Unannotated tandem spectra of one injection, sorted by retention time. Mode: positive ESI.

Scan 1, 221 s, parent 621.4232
57.071;14
74.097;1000
147.186;84
183.162;497
185.159;121

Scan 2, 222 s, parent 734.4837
57.071;17
74.097;1000
75.100;30
147.186;119
183.162;529
184.166;30
185.159;494
292.228;11
294.224;40
403.293;19
405.290;19

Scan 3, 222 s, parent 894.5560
74.097;850
75.100;11
90.080;10
147.186;181
183.162;1000
184.165;31
185.159;331
209.267;11
292.229;64
294.225;37
303.332;28
401.294;121
402.293;22
403.292;232
405.289;47

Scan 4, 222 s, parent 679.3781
74.097;674
96.079;89
100.086;24
107.060;22
132.055;1000
134.052;204
147.186;60
183.162;242
185.159;89
186.163;30
205.145;214
207.142;55
221.109;71
241.120;145
243.118;70
255.091;24
257.164;27
350.186;81
352.182;92

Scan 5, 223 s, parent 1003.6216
74.097;652
147.185;150
183.162;1000
185.160;247
213.990;36
292.226;81
294.222;40
303.341;53
401.295;265
403.291;384
405.286;79
960.957;37

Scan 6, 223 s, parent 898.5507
68.060;46
71.105;46
74.097;1000
121.032;51
147.185;192
158.932;57
164.205;55
183.162;918
185.159;781
219.147;51
292.228;70
294.226;97
403.289;209
405.288;164
407.281;66
748.569;55

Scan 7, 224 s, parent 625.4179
57.071;13
65.081;10
74.097;1000
75.100;30
105.850;13
147.186;106
183.163;256
184.166;17
185.159;407
186.163;10
219.268;44
301.923;11
303.330;17
495.892;11

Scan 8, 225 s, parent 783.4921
67.936;29
74.097;905
84.962;25
147.186;172
183.162;1000
183.191;33
185.159;134
292.227;60
294.226;37
303.309;55
303.345;80
361.202;36
401.294;96
403.292;85
406.449;33
601.589;33

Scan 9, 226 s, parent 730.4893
57.071;12
74.097;1000
147.186;135
183.162;879
185.159;172
292.228;43
294.226;24
401.294;19
403.292;24

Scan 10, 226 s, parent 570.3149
70.066;33
74.097;707
96.079;100
132.055;1000
134.052;230
147.186;40
183.162;102
205.144;98
221.143;67
221.167;64
241.121;47
243.121;40
558.963;33

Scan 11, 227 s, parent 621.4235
57.071;11
74.097;1000
147.186;91
183.162;530
185.159;126

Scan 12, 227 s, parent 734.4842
57.071;14
74.097;1000
75.100;27
101.060;27
147.186;134
183.162;500
184.166;28
185.159;488
186.163;16
292.229;14
294.225;36
296.224;13
303.337;11
403.292;17
405.292;10

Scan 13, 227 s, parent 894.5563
74.097;891
115.104;11
147.186;183
154.185;15
183.162;1000
184.165;30
185.159;312
222.146;21
222.169;22
292.227;63
294.224;55
401.294;162
402.292;13
403.291;216
405.286;45
491.085;13

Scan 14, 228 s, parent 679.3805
73.079;19
74.097;671
93.903;22
96.079;115
132.055;1000
134.052;209
147.186;66
183.162;208
185.159;60
205.145;166
207.141;47
241.122;143
243.119;62
303.344;39
350.185;69
352.183;59

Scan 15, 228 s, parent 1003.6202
74.097;517
147.186;105
183.162;1000
185.160;244
292.228;105
294.226;39
303.307;47
303.347;53
401.294;221
403.293;211
405.289;43
641.616;33
719.847;28
996.547;32

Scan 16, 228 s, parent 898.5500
74.097;1000
79.092;40
147.186;245
150.946;42
166.899;40
183.162;812
184.164;61
185.160;670
259.935;41
294.226;109
303.337;86
403.291;205
405.287;171
408.060;37
566.123;39

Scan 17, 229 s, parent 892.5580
74.097;687
147.186;153
183.135;16
183.162;1000
184.165;14
185.159;134
217.253;93
221.837;11
230.049;11
292.228;84
294.225;40
303.339;19
401.294;245
403.291;133
717.086;13

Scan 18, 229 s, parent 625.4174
57.070;17
74.097;1000
75.100;33
147.186;90
183.162;219
184.165;18
185.159;360
186.161;17
221.061;25
507.600;13

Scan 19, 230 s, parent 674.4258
59.050;31
70.066;32
74.097;1000
92.882;23
102.107;24
147.186;114
183.162;917
185.159;165
212.025;21
221.904;61
223.068;21
292.229;41
354.173;28

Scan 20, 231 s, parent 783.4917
70.928;32
74.097;843
93.939;38
135.949;34
147.185;135
183.162;1000
185.159;129
292.229;69
401.290;100
403.289;81
435.835;37
621.640;35

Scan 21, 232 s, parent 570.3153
66.951;30
74.097;723
96.079;113
132.055;1000
134.052;262
147.186;43
183.162;109
205.144;105
234.787;31
243.119;48
492.001;29
525.864;30

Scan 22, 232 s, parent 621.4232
57.071;12
74.097;1000
147.186;98
183.162;533
185.159;127

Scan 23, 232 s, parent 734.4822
57.070;15
59.050;120
74.097;1000
75.101;24
117.091;23
147.186;137
183.162;512
184.167;29
185.159;473
186.163;16
292.228;11
294.226;32
303.320;11
403.293;11
405.290;18

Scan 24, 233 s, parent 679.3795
58.906;20
74.097;608
75.100;26
79.999;19
96.079;77
132.055;1000
134.052;192
147.186;47
183.162;199
185.159;69
205.145;158
212.997;27
241.121;123
243.117;55
298.840;22
303.319;30
350.186;78
352.184;70

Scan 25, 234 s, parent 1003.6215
74.097;622
83.109;31
147.185;105
183.162;1000
185.160;296
292.227;72
303.321;43
400.186;33
401.294;282
403.292;359
464.907;32
538.416;31

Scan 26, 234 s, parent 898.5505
74.097;1000
147.186;275
167.978;42
183.162;714
185.159;792
220.226;157
294.224;96
401.300;51
403.287;196
405.289;196
563.696;49
654.225;41

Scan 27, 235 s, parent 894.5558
74.097;831
75.101;14
119.139;11
147.186;195
183.162;1000
184.166;19
185.159;309
292.229;75
294.226;55
401.295;137
403.291;222
405.288;56
479.961;11

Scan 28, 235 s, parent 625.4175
57.070;20
74.097;1000
75.100;31
147.186;75
183.162;280
184.167;11
185.159;371
186.163;13
221.056;17
221.080;21
419.111;11

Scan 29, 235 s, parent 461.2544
57.071;77
74.097;1000
88.002;25
96.079;46
132.055;120
134.052;47
243.113;50
354.077;25

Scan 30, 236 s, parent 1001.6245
74.097;573
147.185;143
183.162;1000
185.159;94
241.155;36
263.988;36
281.917;38
292.227;91
401.294;296
403.290;114
455.879;38
490.560;39
700.740;45
713.606;35
832.040;36

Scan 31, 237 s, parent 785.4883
74.097;1000
108.039;32
147.185;133
172.033;35
183.162;829
185.160;281
235.199;35
292.231;40
294.224;41
401.296;37
403.292;93
437.660;39
475.798;39

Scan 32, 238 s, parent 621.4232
57.071;13
74.097;1000
147.186;104
183.162;484
185.159;122

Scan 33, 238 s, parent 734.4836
57.071;10
74.097;1000
75.100;33
91.017;10
147.186;143
183.162;571
184.165;41
185.159;544
186.163;18
292.228;22
294.226;34
403.291;25
405.290;22

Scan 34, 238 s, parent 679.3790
53.961;17
74.097;597
80.078;18
83.026;23
96.079;59
132.055;1000
134.052;201
147.185;52
183.163;216
185.159;73
205.144;179
207.142;44
241.121;138
243.118;70
303.314;34
350.186;70
352.183;81
677.127;19

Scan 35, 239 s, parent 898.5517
74.097;1000
147.186;234
183.162;712
184.166;56
185.159;670
192.228;42
294.224;81
303.338;90
320.760;44
340.800;50
348.197;46
353.271;49
403.291;164
405.288;175
853.044;48

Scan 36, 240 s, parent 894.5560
74.097;999
75.100;17
88.906;14
147.186;183
183.162;1000
184.166;26
185.159;330
227.014;13
236.952;15
292.228;67
294.224;47
303.336;18
371.650;16
401.296;124
403.292;186
405.289;48

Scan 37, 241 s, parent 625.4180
57.070;14
70.066;21
74.097;1000
75.100;36
147.186;102
183.162;252
184.164;13
185.159;365
186.162;13
219.814;26
219.839;18
229.153;12
459.455;11

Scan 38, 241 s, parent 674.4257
66.890;22
74.097;1000
142.813;27
147.186;120
183.162;827
185.159;141
195.813;23
221.866;67
416.743;26
494.747;30

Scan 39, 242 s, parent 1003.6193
74.097;600
147.186;130
183.162;1000
185.159;251
188.784;26
292.227;63
303.327;50
401.293;242
403.249;26
403.292;267
405.288;50
836.746;32

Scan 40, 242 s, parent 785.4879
74.097;1000
104.879;34
147.186;141
183.162;994
184.165;39
185.160;341
210.220;29
292.230;35
303.323;31
366.753;30
401.292;42
403.289;113
405.293;35
486.553;32

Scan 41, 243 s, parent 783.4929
74.097;868
79.995;27
147.186;138
183.162;1000
185.159;132
188.217;28
292.228;69
401.294;102
403.290;77
562.655;33

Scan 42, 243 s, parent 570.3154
74.097;864
96.079;144
132.055;1000
134.052;300
183.163;105
205.145;106
241.122;53
303.339;50
449.114;38
529.239;38

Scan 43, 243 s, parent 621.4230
57.071;13
74.097;1000
147.186;101
183.162;542
185.159;127
621.422;22

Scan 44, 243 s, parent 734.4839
57.071;13
74.097;1000
75.100;26
147.186;131
183.162;508
184.166;36
185.159;439
186.162;11
292.231;10
294.226;36
296.224;13
303.328;12
403.294;10
405.289;20

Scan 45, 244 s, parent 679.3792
60.968;22
74.097;686
79.058;21
96.079;109
132.055;1000
134.052;174
147.186;46
183.163;252
184.166;26
185.159;81
197.214;21
205.145;138
207.141;41
241.121;137
243.117;54
303.314;26
303.347;26
350.186;70
352.184;76
422.709;21
428.439;21

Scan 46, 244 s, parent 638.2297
74.097;1000
79.972;30
84.107;37
118.087;39
144.170;35
147.185;45
183.162;125
185.157;43
190.804;39
218.228;163
218.254;56
303.326;43

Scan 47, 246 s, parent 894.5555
74.097;826
147.186;182
183.162;1000
184.166;32
185.159;320
217.274;66
292.228;58
294.225;39
303.323;22
401.293;158
403.291;223
405.287;55
511.282;16

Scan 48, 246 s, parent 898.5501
74.097;1000
93.948;47
95.096;49
132.055;52
147.186;211
183.162;886
184.166;68
185.159;809
186.163;54
294.225;103
403.289;246
405.288;223
461.963;61

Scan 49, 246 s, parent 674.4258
57.071;23
59.050;24
74.097;1000
120.894;24
147.185;133
183.162;752
185.160;156
292.229;43
303.336;31

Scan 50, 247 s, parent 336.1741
57.001;45
74.097;63
84.960;50
105.070;1000
155.081;68
170.060;297
171.064;341
336.176;818

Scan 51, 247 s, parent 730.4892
74.097;1000
147.186;137
183.162;875
184.165;12
185.159;171
292.228;46
294.225;25
401.293;19
403.292;23

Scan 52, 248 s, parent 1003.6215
74.097;661
147.186;134
183.162;1000
185.159;259
256.272;30
292.228;65
294.224;52
303.334;78
304.357;24
346.304;27
401.293;281
403.292;282
405.287;51
681.805;28
927.723;45

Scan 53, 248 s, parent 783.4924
57.952;22
74.097;838
147.186;181
183.162;1000
185.159;139
186.125;26
208.006;23
292.227;116
303.315;58
401.293;112
403.289;62
501.431;33
731.493;29

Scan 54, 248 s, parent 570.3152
74.097;826
96.079;119
132.055;1000
134.052;229
147.185;35
183.162;128
185.159;37
205.143;72
241.120;36
242.279;39
243.118;53
293.037;30
303.311;37
303.346;53
452.108;34
462.780;31
501.424;29

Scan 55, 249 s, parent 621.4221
57.071;11
69.045;23
74.097;1000
147.186;98
183.162;531
185.159;128
218.135;13
621.418;575

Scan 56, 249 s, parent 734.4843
57.071;14
74.097;1000
75.100;35
147.186;128
183.162;527
184.166;25
185.159;493
186.164;18
292.229;17
294.225;36
296.223;13
303.343;11
403.294;18
405.290;18

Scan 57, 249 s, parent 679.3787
74.097;694
96.079;100
98.874;20
132.055;1000
134.052;158
136.960;21
147.185;54
183.162;227
185.159;65
205.144;139
241.122;125
243.117;105
303.314;41
303.348;43
350.185;72
352.183;75
621.416;40

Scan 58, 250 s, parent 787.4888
74.097;1000
76.033;52
85.100;54
147.186;182
183.162;794
185.160;553
294.226;82
303.320;94
303.353;59
646.504;57

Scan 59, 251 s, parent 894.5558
74.097;877
75.100;18
125.921;11
147.186;192
183.162;1000
184.167;28
185.159;323
217.271;88
220.129;12
292.230;73
294.226;55
298.337;10
303.315;23
401.293;135
403.291;201
405.288;48
407.876;13

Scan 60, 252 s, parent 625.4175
57.071;13
74.097;1000
75.100;33
147.186;93
183.162;254
184.165;35
185.160;379
303.330;29

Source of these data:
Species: Bacillus subtilis
Study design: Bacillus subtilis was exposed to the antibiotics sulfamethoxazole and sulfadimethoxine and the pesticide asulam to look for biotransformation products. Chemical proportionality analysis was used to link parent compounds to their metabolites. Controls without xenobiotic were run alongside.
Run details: treatment: sulfamethoxazole
Data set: ChemProp2-Xenobiotic Metabolism
Accession: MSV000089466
